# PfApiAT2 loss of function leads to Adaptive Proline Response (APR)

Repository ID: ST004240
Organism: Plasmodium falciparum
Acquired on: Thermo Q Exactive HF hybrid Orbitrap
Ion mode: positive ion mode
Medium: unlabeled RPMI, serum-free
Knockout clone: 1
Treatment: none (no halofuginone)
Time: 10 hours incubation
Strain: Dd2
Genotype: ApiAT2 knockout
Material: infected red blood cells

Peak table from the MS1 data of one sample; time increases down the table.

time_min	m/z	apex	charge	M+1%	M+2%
2.07	468.389	5.8e5	-	-	-
2.07	212.092	5.8e5	-	-	-
2.07	207.159	5.5e5	-	-	-
2.07	153.091	5.3e5	-	-	-
2.07	230.174	5.2e5	-	-	-
2.07	180.175	4.7e5	-	-	-
2.07	314.305	4.6e5	-	-	-
2.07	282.204	4.4e5	-	-	-
2.07	107.086	4.3e5	-	-	-
2.07	512.415	4.2e5	-	-	-
2.07	502.373	4.2e5	-	-	-
2.07	238.216	3.9e5	-	-	-
2.07	191.143	3.8e5	-	-	-
2.07	645.291	3.8e5	-	-	-
2.07	471.379	3.7e5	-	-	-
2.07	640.535	3.7e5	-	-	-
2.07	127.075	3.5e5	-	-	-
2.07	111.117	3.5e5	-	-	-
2.07	183.174	3.3e5	-	-	-
2.07	207.174	3.3e5	-	-	-
2.07	596.508	3.3e5	-	-	-
2.07	391.150	3.2e5	-	-	-
2.07	384.310	3.2e5	-	-	-
2.07	364.283	3.0e5	-	-	-
2.07	767.373	2.9e5	-	-	-
2.07	678.361	2.9e5	-	-	-
2.07	333.144	1.7e6	1	21	-
2.07	760.461	7.8e5	1	47	-
2.07	209.117	7.3e5	-	-	-
2.07	524.322	6.9e5	1	36	-
2.08	300.289	2.8e6	1	17	-
2.08	227.212	1.4e6	-	-	-
2.08	163.148	7.8e5	-	-	-
2.08	327.308	6.3e5	-	-	-
2.08	188.957	6.0e5	-	-	-
2.08	199.169	5.4e5	-	-	-
2.08	576.410	5.0e5	-	-	-
2.08	245.174	4.2e5	-	-	-
2.08	105.070	3.8e5	-	-	-
2.08	224.164	3.6e5	-	-	-
2.08	568.347	3.5e5	-	-	-
2.08	467.372	3.3e5	-	-	-
2.08	360.060	3.3e5	-	-	-
2.08	198.149	9.9e5	-	-	-
2.08	181.159	9.2e5	-	-	-
2.08	385.346	6.7e5	1	32	-
2.08	651.534	6.4e5	1	58	-
2.08	210.185	5.9e5	-	-	-
2.08	752.399	4.4e5	1	61	-
2.08	85.065	4.2e5	-	-	-
2.08	160.023	3.4e5	-	-	-
2.08	282.242	3.0e5	-	-	-
2.08	313.273	2.2e6	-	-	-
2.08	170.117	3.4e5	-	-	-
2.09	625.518	1.8e6	1	38	-
2.09	599.503	1.7e6	1	36	-
2.09	74.096	1.3e6	-	-	-
2.09	118.065	1.1e6	-	-	-
2.09	627.534	1.0e6	1	35	-
2.09	337.273	7.8e5	1	26	-
2.09	623.502	7.0e5	1	46	-
2.09	229.143	4.9e5	-	-	-
2.09	632.524	4.6e5	1	49	-
2.09	606.554	3.8e5	-	-	-
2.09	217.107	3.7e5	-	-	-
2.09	797.530	3.4e5	-	-	-
2.09	653.549	3.3e5	-	-	-
2.09	184.073	3.3e5	-	-	-
2.09	617.512	3.2e5	-	-	-
2.09	214.100	2.9e5	-	-	-
2.09	612.555	2.6e6	1	49	-
2.09	601.519	2.3e6	1	45	-
2.09	130.159	2.1e6	-	-	-
2.09	640.586	1.0e6	1	48	-
2.09	341.304	9.4e5	-	-	-
2.09	575.503	9.3e5	1	39	-
2.09	660.555	8.9e5	1	50	-
2.09	637.559	7.9e5	-	-	-
2.09	635.543	4.9e5	-	-	-
2.09	597.487	4.3e5	1	53	-
2.09	792.573	3.7e5	-	-	-
2.10	688.586	3.7e5	-	-	-
2.10	83.060	3.2e5	-	-	-
2.10	314.276	4.9e5	-	-	-
2.10	186.212	3.2e5	-	-	-
2.10	550.628	3.1e5	-	-	-
2.11	577.518	2.4e6	1	40	-
2.11	636.555	1.8e6	-	-	-
2.11	662.571	6.9e5	1	42	-
2.11	584.524	3.2e5	-	-	-
2.11	638.571	2.8e6	1	47	-
2.11	74.096	1.9e6	-	-	-
2.11	130.159	1.7e6	1	13	-
2.11	230.140	1.5e6	-	-	-
2.11	610.539	1.3e6	1	44	-
2.11	634.539	1.2e6	-	-	-
2.11	605.550	8.3e5	-	-	-
2.11	608.525	4.0e5	-	-	-
2.11	658.540	3.8e5	1	52	-
2.11	686.570	3.6e5	1	40	-
2.11	429.372	3.4e5	-	-	-
2.12	203.220	4.5e5	-	-	-
2.12	165.087	3.3e5	-	-	-
2.12	74.096	2.0e6	-	-	-
2.12	334.293	5.9e5	-	-	-
2.12	186.212	4.2e5	-	-	-
2.13	130.159	1.8e6	-	-	-
2.13	616.175	6.8e5	1	41	10
2.13	334.289	6.1e5	-	-	-
2.13	760.583	4.5e5	-	-	-
2.14	462.349	2.9e5	-	-	-
2.16	340.047	3.0e5	-	-	-
2.17	130.159	1.8e6	-	-	-
2.17	284.331	1.3e6	1	26	-
2.17	338.050	3.8e5	-	-	-
2.17	214.079	3.2e5	-	-	-
2.17	187.218	3.0e5	-	-	-
2.18	80.948	4.9e5	-	-	-
2.19	74.096	2.3e6	-	-	-
2.19	108.081	5.3e5	-	-	-
2.20	130.159	1.6e6	-	-	-
2.20	163.133	1.3e6	-	-	-
2.20	74.096	2.8e6	-	-	-
2.20	102.128	6.3e5	-	-	-
2.22	102.128	9.0e5	-	-	-
2.26	102.128	9.7e5	-	-	-
2.28	125.090	3.7e5	-	-	-
2.28	102.128	1.1e6	1	8	-
2.28	666.602	3.5e5	-	-	-
2.31	102.128	9.8e5	-	-	-
2.33	487.297	1.2e6	-	-	-
2.33	102.128	8.9e5	-	-	-
2.35	158.027	3.3e6	-	-	-
2.35	504.323	2.2e6	1	33	6
2.36	532.355	1.1e6	1	36	7
2.37	158.027	3.0e6	-	-	-
2.37	488.300	3.6e5	-	-	-
2.38	336.326	3.1e5	-	-	-
2.40	256.227	9.4e5	-	-	-
2.40	193.159	3.1e6	-	-	-
2.40	175.148	1.6e6	1	13	-
2.40	273.253	8.5e5	1	15	-
2.40	250.177	8.0e5	-	-	-
2.40	328.320	3.0e5	1	27	-
2.41	315.133	4.7e5	-	-	-
2.41	95.086	3.3e5	-	-	-
2.41	194.162	4.0e5	-	-	-
2.42	161.132	5.2e5	-	-	-
2.42	109.101	5.1e5	-	-	-
2.43	244.190	3.1e6	1	14	-
2.43	197.153	1.0e6	-	-	-
2.43	179.143	8.4e5	1	14	-
2.44	207.159	5.0e5	-	-	-
2.44	200.164	1.4e6	-	-	-
2.45	333.144	4.7e5	-	-	-
2.46	301.118	1.0e6	1	20	-
2.48	186.149	4.4e5	-	-	-
2.48	198.149	3.5e5	-	-	-
2.49	242.211	7.4e5	-	-	-
2.50	118.065	6.4e5	-	-	-
2.55	172.133	5.5e5	-	-	-
2.60	250.987	2.0e6	-	-	-
2.60	630.191	8.3e5	1	43	10
2.60	265.003	6.5e5	-	-	-
2.60	683.194	3.4e5	1	43	32
2.62	181.159	3.9e5	-	-	-
2.63	127.050	1.3e6	1	6	-
2.63	199.169	3.0e5	-	-	-
2.70	251.185	5.4e5	-	-	-
2.71	74.096	2.4e6	-	-	-
2.71	212.164	6.8e5	-	-	-
2.71	355.063	1.4e6	-	-	-
2.71	361.139	5.6e5	-	-	-
2.72	74.096	2.6e6	-	-	-
2.72	113.035	8.1e5	1	5	-
2.72	130.159	7.7e5	-	-	-
2.72	108.081	7.6e5	1	9	-
2.72	118.065	6.1e5	-	-	-
2.72	309.227	3.4e5	-	-	-
2.75	666.131	5.0e5	-	-	-
2.76	74.096	1.6e6	-	-	-
2.76	675.136	5.3e5	-	-	-
2.76	108.081	5.2e5	-	-	-
2.78	74.352	1.3e6	-	-	-
2.78	74.351	4.8e5	-	-	-
2.78	74.463	4.6e5	-	-	-
2.78	74.574	3.5e5	-	-	-
2.79	72.460	3.8e5	-	-	-
2.79	74.096	8.7e5	-	-	-
2.80	74.463	4.9e5	-	-	-
2.80	74.574	3.7e5	-	-	-
2.82	74.352	1.6e6	-	-	-
2.82	655.153	1.4e6	-	-	-
2.82	74.351	5.7e5	-	-	-
2.82	72.460	4.3e5	-	-	-
2.83	108.081	4.1e5	-	-	-
2.84	615.184	2.1e6	-	-	-
2.84	74.352	1.5e6	-	-	-
2.84	619.184	1.1e6	1	15	-
2.84	616.134	6.5e5	1	38	-
2.84	650.157	6.3e5	-	-	-
2.85	74.096	8.4e5	-	-	-
2.87	673.182	1.0e6	-	-	-
2.89	74.463	6.2e5	-	-	-
2.89	72.460	4.7e5	-	-	-
2.89	656.156	3.0e5	1	18	-
2.90	657.202	5.1e5	-	-	-
2.90	665.168	3.7e5	1	32	-
2.93	108.081	4.5e5	-	-	-
2.94	118.065	6.0e5	-	-	-
2.94	74.096	7.9e5	-	-	-
2.96	108.081	5.1e5	-	-	-
2.96	123.081	3.3e5	-	-	-
2.99	118.065	6.3e5	-	-	-
3.00	74.352	1.8e6	-	-	-
3.00	697.210	2.7e6	1	42	33
3.00	632.170	2.5e6	1	41	12
3.00	667.184	2.2e6	1	43	-
3.00	668.147	1.5e6	1	49	24
3.00	685.173	8.2e5	1	46	27
3.00	74.463	6.6e5	-	-	-
3.00	74.574	5.2e5	-	-	-
3.00	72.460	4.7e5	-	-	-
3.00	123.081	3.5e5	-	-	-
3.01	74.096	1.2e6	-	-	-
3.02	113.035	8.4e5	-	-	-
3.03	127.050	7.0e5	-	-	-
3.05	120.045	8.0e5	-	-	-
3.05	74.352	1.0e6	-	-	-
3.07	74.352	1.0e6	-	-	-
3.07	74.351	3.7e5	-	-	-
3.07	674.133	1.2e6	-	-	-
3.07	676.131	4.1e5	-	-	-
3.08	120.045	9.1e5	-	-	-
3.09	651.144	1.4e6	-	-	-
3.09	667.139	8.4e5	-	-	-
3.12	74.096	1.6e6	-	-	-
3.12	127.050	1.9e6	-	-	-
3.14	130.159	8.8e5	-	-	-
3.16	120.045	1.9e6	1	8	-
3.16	666.131	5.4e5	-	-	-
3.17	267.097	2.9e6	1	14	2
3.17	127.050	2.1e6	1	6	-
3.20	192.051	2.1e6	1	8	-
3.20	74.352	3.7e5	-	-	-
3.23	74.096	1.8e6	-	-	-
3.24	74.096	1.9e6	-	-	-
3.24	123.081	3.4e5	-	-	-
3.26	212.164	2.4e6	-	-	-
3.26	220.118	1.7e6	1	9	-
3.26	108.081	1.5e6	-	-	-
3.26	130.159	1.4e6	-	-	-
3.26	123.081	4.9e5	-	-	-
3.26	186.213	4.7e5	-	-	-
3.26	444.056	3.6e5	-	-	-
3.26	226.180	3.5e5	-	-	-
3.26	186.230	3.4e5	-	-	-
3.30	118.065	7.0e5	-	-	-
3.31	356.066	1.3e6	-	-	-
3.31	245.076	1.1e6	1	13	-
3.31	114.092	3.4e5	-	-	-
3.32	74.096	1.9e6	-	-	-
3.33	114.038	3.8e5	-	-	-
3.35	633.173	8.2e5	1	24	-
3.36	685.173	9.9e5	-	-	-
3.38	74.096	1.9e6	-	-	-
3.38	347.123	1.2e6	1	21	-
3.39	114.092	8.2e5	-	-	-
3.39	74.096	1.8e6	-	-	-
3.40	687.171	3.5e5	-	-	-
3.40	138.055	3.2e5	-	-	-
3.40	130.159	1.1e6	-	-	-
3.40	114.092	1.0e6	-	-	-
3.40	686.176	4.3e5	-	-	-
3.44	114.092	1.2e6	-	-	-
3.46	114.092	1.2e6	-	-	-
3.47	124.087	3.2e6	-	-	-
3.48	250.987	1.6e6	-	-	-
3.48	130.159	1.4e6	-	-	-
3.48	144.065	4.6e5	-	-	-
3.49	208.064	8.5e5	1	10	-
3.49	102.128	3.9e5	-	-	-
3.53	114.092	1.3e6	-	-	-
3.53	186.214	4.2e5	-	-	-
3.54	504.323	3.3e5	-	-	-
3.54	74.096	2.2e6	-	-	-
3.55	108.081	1.6e6	-	-	-
3.55	339.289	7.1e5	-	-	-
3.55	577.518	3.6e5	1	46	-
3.55	638.571	5.1e5	1	44	-
3.55	313.273	4.7e5	1	25	-
3.56	186.214	4.6e5	-	-	-
3.56	612.555	4.5e5	-	-	-
3.57	130.159	1.5e6	-	-	-
3.58	108.081	1.6e6	-	-	-
3.60	130.159	1.7e6	-	-	-
3.61	731.179	1.4e6	1	45	35
3.61	679.179	1.1e6	-	-	-
3.61	714.152	4.1e5	1	40	32
3.61	118.065	6.8e5	-	-	-
3.62	678.175	2.4e6	-	-	-
3.62	114.092	1.4e6	-	-	-
3.62	186.230	4.6e5	-	-	-
3.63	130.159	1.9e6	-	-	-
3.64	138.055	4.2e5	-	-	-
3.64	108.081	1.7e6	-	-	-
3.66	81.053	5.9e5	-	-	-
3.68	186.213	6.5e5	-	-	-
3.73	108.081	1.9e6	-	-	-
3.73	100.076	3.2e5	-	-	-
3.73	186.214	5.7e5	-	-	-
3.73	653.142	3.6e5	-	-	-
3.74	80.948	3.3e5	-	-	-
3.76	187.218	3.2e5	-	-	-
3.76	186.214	6.8e5	-	-	-
3.77	123.056	2.8e6	1	8	-
3.77	130.159	2.5e6	-	-	-
3.77	113.035	4.3e5	-	-	-
3.78	186.230	6.1e5	-	-	-
3.79	123.056	3.2e6	-	-	-
3.79	124.039	2.8e6	1	7	-
3.79	74.096	2.3e6	-	-	-
3.79	186.213	8.0e5	-	-	-
3.79	186.215	7.7e5	-	-	-
3.79	265.003	6.2e5	-	-	-
3.79	170.081	5.0e5	-	-	-
3.79	80.948	3.7e5	-	-	-
3.79	130.159	2.8e6	-	-	-
3.83	717.200	1.4e6	1	39	-
3.83	700.171	5.7e5	-	-	-
3.83	130.159	3.0e6	-	-	-
3.83	74.096	2.0e6	-	-	-
3.84	651.145	8.9e5	-	-	-
3.84	214.081	3.1e5	-	-	-
3.85	699.165	5.6e5	-	-	-
3.87	187.218	3.9e5	-	-	-
3.87	719.198	4.8e5	1	47	-
3.89	123.056	3.0e6	-	-	-
3.89	187.218	3.9e5	-	-	-
3.89	125.090	3.4e5	-	-	-
3.90	187.218	3.6e5	-	-	-
3.90	671.155	3.2e5	-	-	-
3.91	618.155	1.6e6	1	38	-
3.91	654.131	7.5e5	-	-	-
3.92	655.134	3.0e5	-	-	-
3.93	151.096	1.4e6	-	-	-
3.93	80.948	3.9e5	-	-	-
3.93	187.218	4.3e5	-	-	-
3.94	108.081	2.5e6	-	-	-
3.94	186.213	8.5e5	-	-	-
3.95	74.096	2.4e6	-	-	-
3.95	187.218	3.8e5	-	-	-
3.96	186.214	8.4e5	-	-	-
3.97	89.060	3.3e5	-	-	-
3.97	80.049	6.6e5	-	-	-
3.98	187.218	3.7e5	-	-	-
4.00	74.096	2.3e6	-	-	-
4.00	187.218	3.9e5	-	-	-
4.00	186.214	8.2e5	-	-	-
4.01	194.067	2.9e6	-	-	-
4.03	104.107	3.0e5	-	-	-
4.03	617.179	1.6e6	1	24	-
4.03	651.145	1.4e6	1	67	25
4.03	186.213	9.5e5	-	-	-
4.03	118.065	7.6e5	-	-	-
4.03	339.288	4.3e5	1	28	-
4.03	80.948	3.8e5	-	-	-
4.03	697.209	3.2e5	1	27	-
4.05	74.096	2.5e6	-	-	-
4.07	186.230	9.8e5	-	-	-
4.07	187.218	4.5e5	-	-	-
4.08	80.948	4.1e5	-	-	-
4.10	186.228	7.2e5	-	-	-
4.12	186.215	1.1e6	-	-	-
4.12	187.218	5.0e5	-	-	-
4.13	685.148	3.1e5	-	-	-
4.13	704.187	3.5e5	-	-	-
4.14	74.096	2.6e6	-	-	-
4.15	650.181	2.7e6	1	38	9
4.15	83.576	3.1e5	-	-	-
4.15	108.081	3.2e6	-	-	-
4.15	703.184	9.2e5	-	-	-
4.15	686.157	3.2e5	-	-	-
4.17	80.948	4.9e5	-	-	-
4.17	74.096	2.2e6	-	-	-
4.18	214.079	2.9e5	-	-	-
4.20	104.107	4.0e5	-	-	-
4.20	214.180	1.0e6	-	-	-
4.20	187.218	5.9e5	-	-	-
4.20	80.948	4.5e5	-	-	-
4.22	74.096	2.4e6	-	-	-
4.24	186.213	1.2e6	-	-	-
4.25	74.096	2.6e6	-	-	-
4.25	186.230	1.3e6	-	-	-
4.26	336.052	4.0e5	-	-	-
4.26	163.133	1.4e6	-	-	-
4.27	186.213	1.3e6	-	-	-
4.27	697.209	3.0e5	1	51	-
4.27	652.150	7.1e5	-	-	-
4.27	670.183	5.4e5	-	-	-
